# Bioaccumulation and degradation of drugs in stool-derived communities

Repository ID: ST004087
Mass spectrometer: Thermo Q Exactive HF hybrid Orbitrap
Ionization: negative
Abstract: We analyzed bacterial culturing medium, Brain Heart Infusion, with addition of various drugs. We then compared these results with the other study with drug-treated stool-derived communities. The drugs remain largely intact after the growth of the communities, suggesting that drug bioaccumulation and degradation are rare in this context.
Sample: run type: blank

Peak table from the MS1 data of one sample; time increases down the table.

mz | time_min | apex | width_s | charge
296.9989 | 1.53 | 3.8e4 | 21 | -
195.0070 | 1.53 | 2.8e4 | 4 | -
113.0063 | 1.53 | 2.6e5 | 10 | -
219.0447 | 1.53 | 2.9e4 | 1 | -
389.0251 | 1.53 | 2.8e4 | 5 | -
377.0072 | 1.53 | 2.6e4 | 4 | -
120.0559 | 1.53 | 2.4e4 | 3 | -
322.9966 | 1.54 | 3.4e4 | 4 | -
427.0220 | 1.54 | 3.2e4 | 6 | -
365.0073 | 1.54 | 3.2e4 | 27 | -
459.0474 | 1.54 | 2.8e4 | 1 | -
165.0187 | 1.54 | 1.1e5 | 10 | -
278.1877 | 1.54 | 6.9e4 | 8 | -
173.0225 | 1.54 | 6.2e4 | 36 | -
135.0056 | 1.54 | 5.4e4 | 45 | -
351.0282 | 1.54 | 4.6e4 | 52 | -
261.0178 | 1.54 | 4.2e4 | 17 | -
195.0295 | 1.54 | 4.0e4 | 2 | -
401.0420 | 1.54 | 3.9e4 | 19 | -
389.0058 | 1.54 | 3.4e4 | 6 | -
371.0341 | 1.54 | 3.2e4 | 3 | -
425.0252 | 1.54 | 3.1e4 | 5 | -
409.0310 | 1.54 | 2.7e4 | 5 | -
320.9992 | 1.54 | 2.6e4 | 3 | -
305.2157 | 1.55 | 2.3e5 | 8 | 1
112.9640 | 1.55 | 1.6e5 | 3 | -
187.0971 | 1.55 | 8.3e4 | 48 | -
297.0367 | 1.55 | 5.0e4 | 51 | -
445.0315 | 1.55 | 4.6e4 | 39 | -
433.0315 | 1.55 | 4.2e4 | 12 | -
419.0160 | 1.55 | 3.9e4 | 22 | -
238.9948 | 1.55 | 3.9e4 | 37 | -
128.0609 | 1.55 | 3.4e4 | 4 | -
409.0502 | 1.55 | 2.7e4 | 2 | -
212.9977 | 1.55 | 2.3e4 | 2 | -
151.0006 | 1.55 | 3.8e4 | 38 | -
139.0004 | 1.55 | 3.7e4 | 10 | -
110.0239 | 1.55 | 3.5e4 | 43 | -
359.0163 | 1.55 | 3.3e4 | 12 | -
397.0134 | 1.55 | 3.2e4 | 15 | -
167.0156 | 1.55 | 3.0e4 | 5 | -
413.0252 | 1.56 | 5.2e4 | 33 | -
112.9769 | 1.56 | 4.0e4 | 22 | -
243.0065 | 1.56 | 3.4e4 | 10 | -
391.0022 | 1.56 | 2.5e4 | 4 | -
495.0295 | 1.56 | 2.4e4 | 2 | -
295.0409 | 1.57 | 3.7e4 | 8 | -
459.0292 | 1.57 | 2.8e4 | 3 | -
240.9251 | 1.57 | 2.7e4 | 5 | -
142.9954 | 1.57 | 5.7e4 | 8 | -
190.9753 | 1.57 | 5.2e4 | 14 | -
106.0402 | 1.57 | 3.9e4 | 12 | -
233.0241 | 1.58 | 3.8e4 | 7 | -
182.0065 | 1.58 | 4.8e4 | 10 | -
357.0375 | 1.58 | 3.3e4 | 2 | -
297.0188 | 1.58 | 3.1e4 | 4 | -
199.0221 | 1.58 | 2.8e4 | 2 | -
185.0024 | 1.58 | 3.5e4 | 14 | -
357.0185 | 1.58 | 3.1e4 | 4 | -
421.0125 | 1.58 | 3.1e4 | 4 | -
425.0252 | 1.58 | 3.0e4 | 7 | -
119.0242 | 1.58 | 3.0e4 | 2 | -
102.9993 | 1.58 | 2.9e4 | 2 | -
329.0254 | 1.58 | 2.7e4 | 1 | -
127.0004 | 1.59 | 2.4e5 | 34 | -
356.9998 | 1.59 | 4.0e4 | 24 | -
123.0080 | 1.59 | 3.7e4 | 43 | -
383.0344 | 1.59 | 3.5e4 | 9 | -
196.0223 | 1.59 | 3.4e4 | 6 | -
253.0748 | 1.59 | 3.4e4 | 4 | -
477.0378 | 1.59 | 2.9e4 | 5 | -
415.0407 | 1.59 | 2.7e4 | 9 | -
179.0120 | 1.59 | 2.6e4 | 3 | -
90.9867 | 1.60 | 7.9e4 | 22 | -
112.9896 | 1.60 | 7.9e4 | 7 | -
189.0174 | 1.60 | 5.6e4 | 15 | -
153.0299 | 1.60 | 4.3e4 | 43 | -
393.0188 | 1.60 | 4.2e4 | 19 | -
327.0274 | 1.60 | 3.2e4 | 3 | -
399.0461 | 1.60 | 2.7e4 | 5 | -
180.0272 | 1.60 | 2.6e4 | 4 | -
399.0096 | 1.60 | 4.8e4 | 30 | -
126.0189 | 1.60 | 3.7e4 | 8 | -
407.0344 | 1.60 | 3.0e4 | 8 | -
80.9740 | 1.60 | 2.8e4 | 3 | -
100.9525 | 1.60 | 2.7e4 | 8 | -
315.0093 | 1.61 | 4.4e4 | 18 | -
181.0114 | 1.61 | 4.0e4 | 24 | -
198.9539 | 1.61 | 3.2e4 | 3 | -
218.9883 | 1.61 | 3.2e4 | 9 | -
108.0446 | 1.61 | 3.0e4 | 2 | -
128.0087 | 1.61 | 5.0e4 | 2 | -
361.0122 | 1.61 | 3.2e4 | 12 | -
267.0257 | 1.61 | 3.1e4 | 3 | -
435.0278 | 1.62 | 3.3e4 | 17 | -
378.8102 | 1.62 | 2.8e4 | 2 | -
333.0375 | 1.62 | 2.7e4 | 1 | -
255.0076 | 1.62 | 3.3e4 | 8 | -
377.0439 | 1.62 | 3.2e4 | 14 | -
306.2189 | 1.62 | 3.0e4 | 3 | -
451.0394 | 1.62 | 2.7e4 | 3 | -
393.0382 | 1.62 | 2.6e4 | 4 | -
208.0223 | 1.62 | 2.4e4 | 3 | -
359.0337 | 1.62 | 2.4e4 | 3 | -
113.0068 | 1.63 | 2.4e5 | 3 | -
175.0607 | 1.63 | 5.6e4 | 6 | -
201.0178 | 1.63 | 2.7e4 | 6 | -
375.0279 | 1.63 | 3.3e4 | 26 | -
433.0312 | 1.63 | 3.0e4 | 4 | -
301.0306 | 1.63 | 2.6e4 | 3 | -
365.0431 | 1.63 | 2.2e4 | 3 | -
209.0850 | 1.64 | 4.6e4 | 8 | -
431.0336 | 1.64 | 3.6e4 | 5 | -
61.9784 | 1.64 | 3.4e4 | 3 | -
120.9899 | 1.64 | 3.2e4 | 9 | -
123.0191 | 1.64 | 3.0e4 | 2 | -
61.0093 | 1.64 | 2.6e4 | 2 | -
477.0380 | 1.64 | 2.5e4 | 4 | -
189.0400 | 1.64 | 9.1e4 | 9 | -
387.0100 | 1.64 | 4.3e4 | 19 | -
401.0250 | 1.64 | 4.3e4 | 29 | -
463.0225 | 1.64 | 3.6e4 | 11 | -
168.8865 | 1.64 | 3.0e4 | 5 | -
385.0127 | 1.64 | 2.8e4 | 4 | -
112.0032 | 1.64 | 2.7e4 | 6 | -
228.9909 | 1.64 | 2.7e4 | 3 | -
389.0065 | 1.64 | 2.7e4 | 2 | -
461.0262 | 1.64 | 2.5e4 | 6 | -
465.0374 | 1.64 | 2.2e4 | 2 | -
163.0142 | 1.64 | 2.1e4 | 3 | -
140.9853 | 1.65 | 2.5e5 | 2 | -
206.9883 | 1.65 | 3.1e4 | 5 | -
451.0223 | 1.65 | 2.9e4 | 4 | -
117.0149 | 1.65 | 2.5e4 | 5 | -
417.0370 | 1.66 | 3.7e4 | 17 | -
145.9410 | 1.66 | 8.8e4 | 38 | -
119.0242 | 1.66 | 2.9e4 | 11 | -
139.0004 | 1.66 | 2.9e4 | 9 | -
188.9839 | 1.66 | 2.9e4 | 3 | -
231.0874 | 1.66 | 2.8e4 | 2 | -
298.8790 | 1.66 | 2.7e4 | 5 | -
109.0286 | 1.66 | 2.6e4 | 3 | -
267.8743 | 1.66 | 3.6e4 | 16 | -
329.0058 | 1.66 | 3.2e4 | 2 | -
333.0010 | 1.66 | 3.1e4 | 4 | -
367.0212 | 1.66 | 2.8e4 | 4 | -
153.8993 | 1.66 | 2.6e4 | 3 | -
190.8818 | 1.67 | 5.2e4 | 7 | -
187.0019 | 1.67 | 3.6e4 | 16 | -
194.0818 | 1.67 | 3.4e4 | 4 | -
391.0228 | 1.67 | 2.3e4 | 3 | -
112.9635 | 1.67 | 2.4e5 | 3 | -
100.9526 | 1.67 | 4.2e4 | 12 | -
267.0258 | 1.67 | 3.6e4 | 3 | -
105.0183 | 1.67 | 3.3e4 | 19 | -
98.9059 | 1.67 | 3.2e4 | 7 | -
409.0501 | 1.67 | 2.8e4 | 4 | -
353.0052 | 1.67 | 2.1e4 | 1 | -
383.0347 | 1.68 | 3.2e4 | 3 | -
289.8856 | 1.68 | 3.1e4 | 6 | -
293.0061 | 1.68 | 2.8e4 | 3 | -
254.9762 | 1.68 | 2.7e4 | 6 | -
186.0766 | 1.68 | 2.4e4 | 2 | -
429.0198 | 1.68 | 2.3e4 | 3 | -
214.8797 | 1.68 | 2.4e5 | 15 | -
345.0376 | 1.68 | 5.1e4 | 25 | -
225.0153 | 1.68 | 3.8e4 | 5 | -
325.0119 | 1.68 | 3.5e4 | 6 | -
200.0925 | 1.68 | 3.2e4 | 13 | -
164.9999 | 1.68 | 2.7e4 | 6 | -
203.0131 | 1.68 | 2.6e4 | 2 | -
191.9278 | 1.69 | 5.1e4 | 26 | -
136.0396 | 1.69 | 3.2e4 | 9 | -
150.0012 | 1.69 | 2.8e4 | 4 | -
192.9925 | 1.69 | 2.8e4 | 6 | -
145.9301 | 1.69 | 2.7e4 | 5 | -
140.9853 | 1.69 | 2.6e5 | 3 | -
126.0189 | 1.69 | 2.4e4 | 2 | -
427.0217 | 1.69 | 2.2e4 | 2 | -
265.8773 | 1.70 | 1.0e5 | 17 | -
216.8767 | 1.70 | 9.0e4 | 11 | -
114.9890 | 1.70 | 5.8e4 | 80 | -
241.8988 | 1.70 | 3.6e4 | 11 | -
69.0053 | 1.70 | 3.2e4 | 34 | -
185.0064 | 1.70 | 2.8e4 | 2 | -
461.0437 | 1.70 | 2.8e4 | 3 | -
148.9420 | 1.70 | 2.8e4 | 5 | -
196.0222 | 1.70 | 2.7e4 | 5 | -
155.8735 | 1.70 | 2.6e4 | 9 | -
147.9383 | 1.71 | 6.9e4 | 27 | -
190.9763 | 1.71 | 6.5e4 | 11 | -
482.7893 | 1.71 | 4.3e4 | 15 | -
153.0298 | 1.71 | 4.2e4 | 19 | -
147.9413 | 1.71 | 6.2e4 | 22 | -
109.0098 | 1.71 | 6.2e4 | 8 | -
275.9060 | 1.71 | 6.1e4 | 29 | -
292.8962 | 1.71 | 3.9e4 | 10 | -
355.0031 | 1.71 | 2.9e4 | 5 | -
368.9992 | 1.71 | 2.7e4 | 3 | -
419.0160 | 1.71 | 2.6e4 | 3 | -
